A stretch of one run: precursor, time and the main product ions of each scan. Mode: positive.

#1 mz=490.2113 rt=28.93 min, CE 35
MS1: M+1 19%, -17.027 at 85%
DOMINANT: [472.935]
MAJOR: [472.145 338.896 325.143]
MINOR: [361.236 343.268 321.140 310.723 166.040]
TRACE: [293.090]

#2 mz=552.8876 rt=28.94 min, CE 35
DOMINANT: [540.378 534.533 423.236 404.827 166.141]
MAJOR: [517.226 503.936 391.378 387.165 167.031]

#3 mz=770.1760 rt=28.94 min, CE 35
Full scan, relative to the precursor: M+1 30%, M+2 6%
DOMINANT: [641.239]
MAJOR: [642.328 566.122]
MINOR: [696.312 695.219 567.220]
TRACE: [753.351 752.311 554.254 308.248]

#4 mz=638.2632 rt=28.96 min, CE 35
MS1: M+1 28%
DOMINANT: [619.337 472.792 321.048]
MAJOR: [424.431 339.109 338.405 320.237]
MINOR: [620.383 593.655 293.272]

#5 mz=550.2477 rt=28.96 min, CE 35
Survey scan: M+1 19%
DOMINANT: [166.107]
MINOR: [385.124 298.099 253.151 222.981]
TRACE: [532.078 460.242 434.959 359.726 295.024]

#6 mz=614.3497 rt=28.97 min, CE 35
DOMINANT: [568.350 482.214]
MAJOR: [604.347 595.787 569.372 567.397 528.094 415.430 411.471 287.156]

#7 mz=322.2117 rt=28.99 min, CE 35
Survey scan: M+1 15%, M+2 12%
DOMINANT: [305.247]
MAJOR: [234.205]
MINOR: [251.130 248.142 177.038]
TRACE: [304.250 265.220 155.141 146.150 129.070]

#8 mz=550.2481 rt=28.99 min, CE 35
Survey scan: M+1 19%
DOMINANT: [165.988]
MINOR: [385.242 298.260 252.980]
TRACE: [532.337 514.300 418.128 384.268 295.087 258.162]

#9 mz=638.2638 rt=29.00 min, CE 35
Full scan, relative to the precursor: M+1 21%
DOMINANT: [339.137 320.921]
MAJOR: [620.148 551.790 462.235 293.106]
MINOR: [625.910 619.340 533.144 473.426]

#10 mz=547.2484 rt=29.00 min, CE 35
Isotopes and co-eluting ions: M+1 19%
DOMINANT: [382.134]
MAJOR: [220.112]
MINOR: [529.469]
TRACE: [441.362 432.111 414.665 384.218 381.376 371.360 201.038]

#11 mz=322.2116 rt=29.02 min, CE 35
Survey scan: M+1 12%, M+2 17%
DOMINANT: [305.239]
MAJOR: [234.153]
MINOR: [251.201 248.229 177.062]
TRACE: [265.107 172.135 155.144 146.061 129.105]

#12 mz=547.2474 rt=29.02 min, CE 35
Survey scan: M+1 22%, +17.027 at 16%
DOMINANT: [382.074]
MAJOR: [220.195]
TRACE: [529.201 511.152 480.684 415.232 399.881 371.054 167.020 166.169]

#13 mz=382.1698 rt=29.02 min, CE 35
DOMINANT: [220.082]
TRACE: [364.241 338.089 263.164 202.158 166.029]

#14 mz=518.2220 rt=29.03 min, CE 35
DOMINANT: [166.020]
MINOR: [335.020 299.161]
TRACE: [501.342 500.234 499.321 388.240 353.060 317.018 281.233]

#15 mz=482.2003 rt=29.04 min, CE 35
DOMINANT: [166.040]
TRACE: [465.303 464.282 463.322 438.372 418.450 417.796 353.307 320.210 270.107]

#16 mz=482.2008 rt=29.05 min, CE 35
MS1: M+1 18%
DOMINANT: [166.107]
MINOR: [464.171]
TRACE: [438.225 418.745 417.317 353.068 350.296 335.206 320.212 270.105]

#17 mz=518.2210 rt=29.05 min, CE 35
DOMINANT: [166.007]
TRACE: [500.185 389.312 387.165 334.888 317.106 299.043 281.109 253.172 172.905]

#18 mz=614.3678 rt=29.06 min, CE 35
DOMINANT: [597.643 596.244 527.970]
MAJOR: [435.917 287.204]
MINOR: [524.135 517.469 485.364 431.741 424.161]

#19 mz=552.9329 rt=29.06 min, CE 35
DOMINANT: [534.322 166.142]
MAJOR: [535.274 477.325 471.480 419.886 390.173 387.204 303.175]
MINOR: [529.668]

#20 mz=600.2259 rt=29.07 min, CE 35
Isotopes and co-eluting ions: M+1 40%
DOMINANT: [582.243 470.305 438.273 435.368]
MAJOR: [583.486 581.299 508.236 432.523 416.201 282.156]

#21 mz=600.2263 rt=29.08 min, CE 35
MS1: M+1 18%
DOMINANT: [582.469]
MAJOR: [585.226 495.249 470.262 435.009 430.381]
MINOR: [581.421 560.119 437.292 248.849]

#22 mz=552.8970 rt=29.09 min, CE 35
DOMINANT: [166.069]
MAJOR: [535.227 534.121 422.891 390.714]
MINOR: [517.422 512.812 433.368 405.278 386.789]

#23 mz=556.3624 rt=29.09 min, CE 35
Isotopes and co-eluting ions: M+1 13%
DOMINANT: [538.211 391.192]
MAJOR: [512.440 510.151 487.095 437.350 272.165]
MINOR: [476.289 430.149 166.124]

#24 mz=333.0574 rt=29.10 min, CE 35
DOMINANT: [315.215 170.896]
MAJOR: [314.133 288.981]
MINOR: [323.821 316.255 301.193 286.155 261.261 243.156]

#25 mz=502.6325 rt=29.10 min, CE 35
DOMINANT: [355.210 166.052]
MAJOR: [485.261 484.229 372.997]
MINOR: [409.297 387.174 340.009 337.059 320.163]

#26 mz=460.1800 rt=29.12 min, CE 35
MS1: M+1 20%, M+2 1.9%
DOMINANT: [165.996]

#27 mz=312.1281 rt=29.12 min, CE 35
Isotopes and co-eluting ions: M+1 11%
DOMINANT: [276.875]
MINOR: [231.031]
TRACE: [265.990 259.129 249.128 127.007 105.000]

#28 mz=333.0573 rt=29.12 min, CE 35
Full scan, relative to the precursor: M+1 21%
DOMINANT: [315.118 289.025 170.965]
MAJOR: [314.197]
MINOR: [316.358 309.073 305.016 287.336 254.979 203.188]

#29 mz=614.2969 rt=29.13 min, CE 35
DOMINANT: [568.091 553.918 528.169]
MAJOR: [604.981 596.200 595.260 526.224 516.603 482.257 401.415]

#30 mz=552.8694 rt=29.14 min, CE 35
DOMINANT: [534.269 391.259 165.919]
MAJOR: [543.568 535.137]
MINOR: [506.125 435.205 414.282 405.130 390.200]

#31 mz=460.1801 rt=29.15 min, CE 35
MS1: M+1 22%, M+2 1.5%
DOMINANT: [165.994]

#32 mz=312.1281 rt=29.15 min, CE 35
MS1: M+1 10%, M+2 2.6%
DOMINANT: [276.910]
MINOR: [231.056]
TRACE: [266.031 259.058 249.024 127.081 104.997]

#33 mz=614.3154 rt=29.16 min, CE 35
DOMINANT: [568.216]
MAJOR: [602.138 596.260 591.551 528.092 482.201]
MINOR: [597.199 484.505 481.123 326.887]

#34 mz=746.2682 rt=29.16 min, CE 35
DOMINANT: [728.171 643.314 486.714 371.057 261.046]
MAJOR: [647.997 570.477 397.168 311.102 239.213]

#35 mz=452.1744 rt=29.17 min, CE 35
DOMINANT: [237.199]
MAJOR: [302.799 272.918 267.081]
MINOR: [434.396 319.197 312.130 294.997 258.737 165.015]

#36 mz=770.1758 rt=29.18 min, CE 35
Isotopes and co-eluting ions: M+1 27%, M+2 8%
DOMINANT: [641.331]
MAJOR: [566.138]
MINOR: [695.236]
TRACE: [752.284 677.269 572.175 554.177 548.182 538.198 512.144]

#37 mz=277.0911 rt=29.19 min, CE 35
DOMINANT: [235.252]
MAJOR: [259.148 230.995]
MINOR: [126.993]
TRACE: [260.205 249.187 246.234 232.062 196.154 191.012]

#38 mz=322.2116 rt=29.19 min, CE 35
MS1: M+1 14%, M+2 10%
DOMINANT: [305.297]
MAJOR: [248.219 234.179]
MINOR: [306.239 177.087 155.125]
TRACE: [265.197 249.185 235.191 146.144]

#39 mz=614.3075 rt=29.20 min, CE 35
DOMINANT: [596.248 595.371 568.169 482.028]
MAJOR: [567.289 560.166 532.129 528.027 526.406 480.143]

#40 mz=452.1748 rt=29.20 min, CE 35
DOMINANT: [272.925 267.136 237.105]
MAJOR: [303.035 219.212 165.118]
MINOR: [434.371 320.176 294.940 150.111]

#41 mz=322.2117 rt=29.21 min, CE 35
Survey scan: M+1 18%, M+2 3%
DOMINANT: [305.224]
MAJOR: [306.247 248.164 234.146]
MINOR: [249.156 235.143 177.057 155.089]
TRACE: [265.202 146.099]

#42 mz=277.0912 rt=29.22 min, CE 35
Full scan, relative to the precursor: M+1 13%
DOMINANT: [235.277 231.028]
MAJOR: [259.103 177.109 127.000]
MINOR: [246.176 196.122]
TRACE: [260.205 240.995 204.869]

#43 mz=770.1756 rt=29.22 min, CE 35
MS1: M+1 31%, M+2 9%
DOMINANT: [641.285]
MAJOR: [566.263]
MINOR: [695.332]
TRACE: [752.274 677.274 623.294 572.299 554.195 548.266 512.262]

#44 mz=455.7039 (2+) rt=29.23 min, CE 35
DOMINANT: [438.216]
MAJOR: [421.270]
MINOR: [525.097 439.247 437.240 420.237 411.366 335.108]
TRACE: [417.457 317.201]

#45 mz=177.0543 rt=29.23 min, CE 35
DOMINANT: [144.975]

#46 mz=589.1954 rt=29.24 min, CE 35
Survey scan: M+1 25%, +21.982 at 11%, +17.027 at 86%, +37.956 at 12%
DOMINANT: [570.349 545.352]
MAJOR: [569.454 546.666 469.277 461.039 458.978 413.299 363.212 245.125]

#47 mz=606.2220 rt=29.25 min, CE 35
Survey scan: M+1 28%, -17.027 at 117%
DOMINANT: [588.289 585.169 568.086 458.101]
MAJOR: [587.215 569.438 535.426 399.393 396.375 347.313]

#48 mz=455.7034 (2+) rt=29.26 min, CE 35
DOMINANT: [438.187]
MINOR: [437.477 421.222 420.161 411.265 335.363]
TRACE: [439.306 402.871 322.416 317.278]

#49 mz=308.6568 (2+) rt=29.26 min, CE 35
DOMINANT: [145.989]
TRACE: [291.134 290.155 262.026 230.080 179.109 137.889 128.095 110.045 100.055]

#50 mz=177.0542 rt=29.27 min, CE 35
DOMINANT: [144.962]

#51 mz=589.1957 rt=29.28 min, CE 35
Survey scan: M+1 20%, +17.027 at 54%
DOMINANT: [579.809 524.871]
MAJOR: [571.299 570.196 456.475 413.184 411.246 226.187]
MINOR: [572.217 367.056]

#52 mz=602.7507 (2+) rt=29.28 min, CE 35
DOMINANT: [585.311 584.352]
MAJOR: [720.646 592.773 566.151 521.186 470.275 395.214 327.312 310.173]

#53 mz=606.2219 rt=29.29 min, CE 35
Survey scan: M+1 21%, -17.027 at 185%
DOMINANT: [588.439 443.404]
MAJOR: [597.386 596.598 561.030 520.299 503.527 458.260 361.056 323.052]

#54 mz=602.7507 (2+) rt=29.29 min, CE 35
DOMINANT: [584.842 310.162]
MAJOR: [585.527 471.318 440.399]
MINOR: [765.638 593.442 580.444 528.971 286.257]

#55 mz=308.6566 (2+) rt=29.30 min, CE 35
DOMINANT: [146.085]
TRACE: [291.096 290.179 272.026 230.137 179.027 130.072 128.100 109.972 100.026]

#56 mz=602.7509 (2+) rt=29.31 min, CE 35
DOMINANT: [584.428 456.447]
MAJOR: [585.465 567.191 455.837 440.198 406.171 342.661 246.176]
MINOR: [299.333]

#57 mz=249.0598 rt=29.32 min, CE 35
DOMINANT: [177.011]
MAJOR: [177.999]
TRACE: [231.094 173.006 145.018]

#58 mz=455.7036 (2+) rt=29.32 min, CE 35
DOMINANT: [438.134]
MINOR: [421.303 420.347]
TRACE: [728.465 542.830 439.152 411.159 335.022 322.431 307.206]

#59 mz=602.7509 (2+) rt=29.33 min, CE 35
DOMINANT: [585.261]
MAJOR: [765.875 652.607 520.348 387.100 310.335]
MINOR: [471.315 440.456 437.201 245.383]

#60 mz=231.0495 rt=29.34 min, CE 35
DOMINANT: [126.997]
MINOR: [213.132 170.854 108.954 98.887 84.988 68.981]
TRACE: [189.986 104.914 80.943]

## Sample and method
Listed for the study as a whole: Petroselinum crispum, blank sample
Mass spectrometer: LTQ-FT (Thermo Fisher Scientific)
Run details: tissue: root; cultivar: Paramount; organism: Petroselinum crispum; treatment: cultivation shelf grown
Project: LC-MS analysis of parsley
Accession: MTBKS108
